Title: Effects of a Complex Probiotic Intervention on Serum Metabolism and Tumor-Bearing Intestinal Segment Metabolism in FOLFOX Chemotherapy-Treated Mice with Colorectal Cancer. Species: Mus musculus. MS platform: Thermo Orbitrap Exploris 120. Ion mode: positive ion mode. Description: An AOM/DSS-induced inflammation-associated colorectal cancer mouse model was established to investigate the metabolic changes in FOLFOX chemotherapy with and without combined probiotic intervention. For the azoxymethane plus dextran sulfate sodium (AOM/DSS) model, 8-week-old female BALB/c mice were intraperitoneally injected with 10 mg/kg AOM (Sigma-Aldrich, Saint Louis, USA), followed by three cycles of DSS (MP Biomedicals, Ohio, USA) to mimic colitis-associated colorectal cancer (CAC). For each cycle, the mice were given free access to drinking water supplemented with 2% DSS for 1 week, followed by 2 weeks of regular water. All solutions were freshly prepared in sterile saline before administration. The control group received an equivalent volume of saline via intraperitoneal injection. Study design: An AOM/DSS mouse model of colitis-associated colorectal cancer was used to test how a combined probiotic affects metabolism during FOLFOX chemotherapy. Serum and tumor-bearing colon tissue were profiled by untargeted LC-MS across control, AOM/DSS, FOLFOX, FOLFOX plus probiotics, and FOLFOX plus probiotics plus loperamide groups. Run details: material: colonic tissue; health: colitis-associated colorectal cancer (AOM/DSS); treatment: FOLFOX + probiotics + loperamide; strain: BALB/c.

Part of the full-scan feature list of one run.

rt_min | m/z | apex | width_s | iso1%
2.80 | 145.044 | 2.4e5 | 3 | -
2.81 | 1080.658 | 9.9e5 | 3 | 83
2.81 | 127.019 | 8.7e5 | 4 | -
2.81 | 246.145 | 6.9e5 | 5 | -
2.81 | 643.107 | 6.8e5 | 3 | -
2.81 | 705.614 | 5.6e5 | 3 | -
2.81 | 759.609 | 3.4e5 | 3 | -
2.81 | 332.517 | 3.3e5 | 5 | -
2.81 | 1013.109 | 2.4e5 | 4 | -
2.81 | 243.134 | 2.3e5 | 3 | -
2.82 | 168.044 | 1.6e6 | 3 | -
2.82 | 270.010 | 6.8e5 | 7 | -
2.82 | 520.039 | 3.9e5 | 6 | 51
2.82 | 201.087 | 3.3e5 | 3 | -
2.82 | 190.082 | 3.0e5 | 4 | -
2.82 | 763.079 | 3.0e5 | 5 | -
2.82 | 183.043 | 2.9e5 | 4 | -
2.82 | 888.092 | 2.7e5 | 5 | -
2.82 | 175.054 | 2.5e5 | 5 | -
2.83 | 127.123 | 2.4e6 | 7 | 7
2.83 | 395.025 | 1.5e6 | 7 | -
2.83 | 274.165 | 1.2e6 | 3 | -
2.83 | 574.558 | 8.8e5 | 6 | -
2.83 | 396.022 | 4.2e5 | 7 | 37
2.83 | 645.054 | 3.8e5 | 5 | 52
2.83 | 160.097 | 3.4e5 | 10 | -
2.83 | 824.587 | 2.9e5 | 5 | 55
2.83 | 583.545 | 2.8e5 | 6 | -
2.83 | 185.139 | 2.4e5 | 3 | -
2.83 | 637.566 | 2.4e5 | 5 | -
2.84 | 388.034 | 1.4e6 | 7 | 26
2.84 | 84.081 | 1.1e6 | 11 | -
2.84 | 314.032 | 1.1e6 | 9 | 19
2.84 | 648.059 | 1.0e6 | 7 | -
2.84 | 294.090 | 5.7e5 | 3 | -
2.84 | 304.198 | 3.6e5 | 4 | -
2.84 | 650.050 | 3.5e5 | 7 | -
2.84 | 395.526 | 3.2e5 | 6 | -
2.84 | 710.566 | 3.2e5 | 3 | 73
2.84 | 899.083 | 2.6e5 | 4 | 77
2.84 | 189.179 | 2.4e5 | 12 | -
2.84 | 145.097 | 2.4e5 | 5 | -
2.84 | 156.149 | 2.4e5 | 8 | -
2.84 | 291.016 | 2.3e5 | 8 | -
2.84 | 101.071 | 2.2e5 | 11 | -
2.85 | 773.077 | 1.9e6 | 7 | 24
2.85 | 618.145 | 1.9e6 | 3 | 18
2.85 | 743.159 | 1.4e6 | 3 | -
2.85 | 398.020 | 1.4e6 | 8 | 26
2.85 | 141.066 | 1.1e6 | 3 | -
2.85 | 114.066 | 1.0e6 | 17 | -
2.85 | 539.021 | 8.4e5 | 8 | 14
2.85 | 325.162 | 8.2e5 | 3 | -
2.85 | 868.174 | 5.5e5 | 3 | -
2.85 | 276.101 | 5.2e5 | 3 | -
2.85 | 664.032 | 4.6e5 | 5 | 23
2.85 | 649.054 | 3.8e5 | 4 | -
2.85 | 148.097 | 3.6e5 | 5 | -
2.85 | 585.550 | 3.6e5 | 4 | -
2.85 | 718.552 | 3.5e5 | 3 | 65
2.85 | 745.156 | 3.1e5 | 3 | -
2.85 | 143.118 | 2.9e5 | 3 | -
2.85 | 593.536 | 2.4e5 | 4 | 51
2.85 | 153.088 | 2.1e5 | 7 | -
2.86 | 523.049 | 1.8e6 | 8 | 9
2.86 | 398.033 | 1.8e6 | 9 | 6
2.86 | 413.997 | 1.8e6 | 8 | 9
2.86 | 204.995 | 1.5e6 | 7 | -
2.86 | 265.070 | 1.3e6 | 4 | 15
2.86 | 330.010 | 1.1e6 | 7 | -
2.86 | 246.022 | 9.8e5 | 11 | -
2.86 | 147.113 | 6.6e5 | 7 | -
2.86 | 200.077 | 6.3e5 | 4 | -
2.86 | 789.048 | 4.7e5 | 5 | 26
2.86 | 377.182 | 4.4e5 | 3 | -
2.86 | 234.027 | 4.1e5 | 3 | -
2.86 | 656.044 | 2.8e5 | 3 | -
2.86 | 383.068 | 2.8e5 | 3 | -
2.86 | 765.142 | 2.8e5 | 3 | -
2.86 | 402.048 | 2.5e5 | 3 | -
2.86 | 640.115 | 2.4e5 | 3 | -
2.86 | 129.102 | 2.3e5 | 13 | -
2.86 | 586.549 | 2.2e5 | 3 | -
2.86 | 236.022 | 2.2e5 | 3 | -
2.88 | 124.024 | 1.5e6 | 7 | -
2.88 | 288.983 | 6.2e5 | 7 | -
2.88 | 273.006 | 5.3e5 | 6 | -
2.88 | 219.097 | 4.7e5 | 4 | -
2.88 | 241.103 | 4.6e5 | 4 | -
2.88 | 390.085 | 4.4e5 | 3 | -
2.88 | 102.093 | 4.3e5 | 3 | -
2.88 | 222.059 | 2.5e5 | 4 | -
2.88 | 176.164 | 2.3e5 | 3 | -
2.89 | 269.161 | 2.1e6 | 5 | 13
2.89 | 184.045 | 5.4e5 | 11 | -
2.89 | 278.117 | 4.8e5 | 2 | -
2.89 | 85.076 | 3.3e5 | 15 | -
2.89 | 313.162 | 2.7e5 | 3 | -
2.89 | 420.001 | 2.5e5 | 4 | -
2.89 | 130.105 | 2.2e5 | 4 | -
2.90 | 242.150 | 5.7e5 | 4 | -
2.90 | 232.154 | 4.6e5 | 3 | -
2.90 | 310.965 | 2.4e5 | 4 | -
2.91 | 188.176 | 2.2e6 | 14 | -
2.91 | 129.113 | 1.8e6 | 11 | -
2.91 | 136.076 | 1.8e6 | 3 | -
2.91 | 147.044 | 1.3e6 | 3 | -
2.91 | 106.086 | 1.3e6 | 3 | -
2.91 | 83.060 | 1.3e6 | 14 | -
2.91 | 329.065 | 1.1e6 | 3 | -
2.91 | 345.043 | 8.6e5 | 3 | -
2.91 | 307.096 | 8.6e5 | 3 | -
2.91 | 121.099 | 8.5e5 | 6 | -
2.91 | 264.071 | 8.2e5 | 3 | -
2.91 | 192.123 | 7.0e5 | 17 | -
2.91 | 200.023 | 6.3e5 | 9 | -
2.91 | 123.044 | 6.2e5 | 3 | -
2.91 | 310.140 | 5.9e5 | 3 | -
2.91 | 454.079 | 5.7e5 | 3 | -
2.91 | 164.109 | 5.3e5 | 4 | -
2.91 | 119.049 | 5.3e5 | 3 | -
2.91 | 97.076 | 4.8e5 | 13 | -
2.91 | 371.265 | 4.2e5 | 7 | -
2.91 | 420.017 | 3.8e5 | 5 | -
2.91 | 357.213 | 2.5e5 | 3 | -
2.91 | 470.058 | 2.2e5 | 3 | -
2.92 | 142.035 | 1.3e6 | 10 | -
2.92 | 309.138 | 1.1e6 | 4 | -
2.92 | 169.986 | 9.7e5 | 5 | -
2.92 | 188.128 | 8.3e5 | 5 | -
2.92 | 433.248 | 7.2e5 | 3 | -
2.92 | 101.107 | 7.1e5 | 8 | -
2.92 | 188.074 | 4.7e5 | 3 | -
2.92 | 280.049 | 4.3e5 | 3 | -
2.93 | 158.012 | 7.0e5 | 10 | -
2.93 | 318.191 | 6.6e5 | 2 | -
2.93 | 263.074 | 5.9e5 | 5 | -
2.93 | 145.133 | 4.6e5 | 5 | -
2.93 | 162.112 | 3.0e5 | 7 | -
2.94 | 237.181 | 9.1e5 | 9 | -
2.94 | 161.128 | 6.5e5 | 3 | -
2.94 | 225.207 | 3.4e5 | 11 | -
2.94 | 144.032 | 3.2e5 | 7 | -
2.95 | 214.039 | 2.5e6 | 3 | -
2.95 | 198.061 | 2.5e6 | 3 | -
2.95 | 85.028 | 2.3e6 | 3 | -
2.95 | 239.087 | 1.7e6 | 3 | -
2.95 | 199.145 | 1.5e6 | 3 | -
2.95 | 313.124 | 1.2e6 | 3 | -
2.95 | 100.113 | 1.0e6 | 3 | -
2.95 | 216.072 | 8.3e5 | 3 | -
2.95 | 255.065 | 7.7e5 | 3 | -
2.95 | 286.114 | 7.4e5 | 3 | -
2.95 | 85.027 | 6.3e5 | 4 | -
2.95 | 360.249 | 5.5e5 | 3 | -
2.95 | 185.960 | 5.4e5 | 6 | -
2.95 | 167.031 | 5.3e5 | 3 | -
2.95 | 160.035 | 4.4e5 | 3 | -
2.95 | 286.176 | 4.4e5 | 5 | -
2.95 | 343.198 | 2.8e5 | 4 | -
2.97 | 307.222 | 2.1e6 | 3 | -
2.97 | 144.102 | 1.4e6 | 3 | -
2.97 | 171.149 | 8.0e5 | 18 | -
2.99 | 160.901 | 2.2e6 | 3 | -
3.00 | 119.118 | 2.8e6 | 2 | -
3.00 | 183.005 | 2.7e6 | 3 | -
3.00 | 278.952 | 2.5e6 | 9 | -
3.00 | 289.959 | 2.4e6 | 3 | -
3.00 | 294.929 | 1.5e6 | 3 | -
3.00 | 139.915 | 1.0e6 | 18 | -
3.00 | 345.925 | 8.1e5 | 2 | -
3.00 | 189.967 | 7.0e5 | 6 | -
3.00 | 427.871 | 7.0e5 | 2 | -
3.00 | 279.111 | 5.7e5 | 5 | -
3.00 | 257.993 | 3.8e5 | 5 | -
3.00 | 120.966 | 2.7e5 | 9 | -
3.00 | 164.128 | 2.6e5 | 8 | -
3.00 | 296.927 | 2.4e5 | 8 | -
3.01 | 387.936 | 3.1e6 | 3 | -
3.01 | 218.943 | 2.4e6 | 7 | -
3.01 | 376.929 | 2.1e6 | 7 | 22
3.01 | 438.033 | 2.0e6 | 3 | -
3.01 | 485.913 | 1.5e6 | 3 | -
3.01 | 536.010 | 1.4e6 | 2 | -
3.01 | 392.906 | 1.3e6 | 6 | -
3.01 | 193.998 | 1.1e6 | 4 | -
3.01 | 583.890 | 1.1e6 | 3 | -
3.01 | 156.042 | 1.1e6 | 7 | -
3.01 | 389.935 | 8.8e5 | 3 | -
3.01 | 490.883 | 5.6e5 | 5 | -
3.01 | 208.014 | 5.3e5 | 4 | -
3.01 | 274.910 | 5.3e5 | 7 | -
3.01 | 356.855 | 5.1e5 | 5 | -
3.01 | 454.832 | 4.5e5 | 5 | -
3.01 | 220.941 | 3.2e5 | 6 | -
3.01 | 536.784 | 3.0e5 | 5 | -
3.01 | 394.904 | 2.8e5 | 5 | -
3.01 | 588.860 | 2.7e5 | 4 | -
3.01 | 195.996 | 2.2e5 | 5 | -
3.02 | 414.897 | 2.1e6 | 5 | -
